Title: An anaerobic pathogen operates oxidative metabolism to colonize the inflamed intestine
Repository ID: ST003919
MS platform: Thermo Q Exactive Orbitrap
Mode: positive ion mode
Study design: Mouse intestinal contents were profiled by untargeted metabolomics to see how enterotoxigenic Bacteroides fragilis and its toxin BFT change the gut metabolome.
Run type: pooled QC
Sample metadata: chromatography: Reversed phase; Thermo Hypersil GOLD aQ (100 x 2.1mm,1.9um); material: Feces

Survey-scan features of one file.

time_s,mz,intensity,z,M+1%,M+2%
92,417.2458,1.5e6,-,-,-
92,345.2244,1.3e6,-,-,-
92,306.1479,1.2e6,-,-,-
92,242.1136,9.7e5,-,-,-
92,230.1136,8.5e5,-,-,-
92,379.1280,6.8e5,-,-,-
92,256.0815,4.4e5,-,-,-
92,158.0813,4.2e5,-,-,-
92,309.1809,3.9e5,-,-,-
92,389.1668,3.5e5,-,-,-
93,291.0700,1.2e6,-,-,-
93,311.1238,9.9e5,-,-,-
93,367.1609,6.1e5,-,-,-
93,309.1429,5.9e5,-,-,-
93,556.1996,4.9e5,-,-,-
93,329.1817,4.6e5,-,-,-
93,194.6316,4.1e5,-,-,-
95,359.2652,1.4e6,-,-,-
95,377.1666,1.2e6,-,-,-
95,230.1025,1.1e6,-,-,-
95,225.1235,6.9e5,-,-,-
95,449.2395,6.0e5,1,25,-
95,113.0345,5.8e5,-,-,-
95,176.0555,5.3e5,-,-,-
95,230.1508,4.7e5,-,-,-
95,303.1664,3.9e5,-,-,-
95,399.1875,3.7e5,-,-,-
95,117.0546,3.7e5,-,-,-
96,215.1392,2.0e6,-,-,-
96,283.1401,1.1e6,-,-,-
96,440.2253,8.4e5,-,-,-
96,236.1497,3.5e5,-,-,-
96,303.1552,3.3e5,-,-,-
97,300.1191,2.4e6,-,-,-
97,233.1083,2.3e6,2,23,-
97,322.1873,2.1e6,-,-,-
97,159.1493,1.5e6,-,-,-
97,270.1085,1.3e6,-,-,-
97,333.1767,1.2e6,-,-,-
97,273.1194,1.1e6,-,-,-
97,237.1453,9.1e5,-,-,-
97,620.2034,9.1e5,-,-,-
97,342.1658,7.3e5,-,-,-
97,306.1658,6.9e5,-,-,-
97,234.0975,6.4e5,-,-,-
97,263.1239,6.3e5,-,-,-
97,361.1716,6.1e5,-,-,-
97,625.1589,5.9e5,-,-,-
97,212.0919,5.4e5,-,-,-
97,348.1402,4.9e5,-,-,-
97,303.1188,4.4e5,-,-,-
97,248.0767,4.2e5,-,-,-
97,279.1372,3.5e5,-,-,-
98,294.1183,1.3e6,-,-,-
98,374.1195,1.2e6,-,-,-
98,414.1985,1.0e6,-,-,-
98,206.1024,9.2e5,-,-,-
98,362.1557,7.9e5,-,-,-
98,222.0798,6.8e5,-,-,-
98,276.1077,6.6e5,-,-,-
98,376.1714,6.6e5,-,-,-
98,315.1661,5.7e5,-,-,-
98,223.6523,5.2e5,-,-,-
98,186.1126,5.2e5,-,-,-
98,210.0762,3.7e5,-,-,-
98,325.1506,3.7e5,-,-,-
98,348.1763,3.7e5,-,-,-
98,411.1510,3.4e5,-,-,-
100,260.1969,1.8e6,-,-,-
100,252.1447,1.7e6,-,-,-
100,238.6394,1.5e6,-,-,-
100,375.2237,1.3e6,-,-,-
100,188.0555,1.3e6,-,-,-
100,188.1157,1.2e6,-,-,-
100,503.2820,1.2e6,-,-,-
100,239.1027,9.5e5,-,-,-
100,213.9799,8.4e5,-,-,-
100,476.2714,7.2e5,-,-,-
100,119.0339,7.2e5,-,-,-
100,170.0449,6.7e5,-,-,-
100,636.2471,4.9e5,-,-,-
100,215.1029,4.8e5,-,-,-
100,307.0792,3.8e5,-,-,-
100,343.1609,3.2e5,-,-,-
101,132.0656,2.6e6,-,-,-
101,290.1710,2.1e6,-,-,-
101,266.1863,1.9e6,-,-,-
101,253.1183,1.4e6,-,-,-
101,232.0453,1.3e6,-,-,-
101,90.0553,1.1e6,-,-,-
101,386.6589,9.8e5,2,52,-
101,554.2208,8.0e5,-,-,-
101,170.0925,6.0e5,-,-,-
101,259.1528,4.7e5,-,-,-
101,114.0550,4.5e5,-,-,-
101,327.1660,4.4e5,-,-,-
101,238.1073,3.9e5,-,-,-
101,249.0717,3.9e5,-,-,-
101,446.1880,3.8e5,-,-,-
101,204.0505,3.1e5,-,-,-
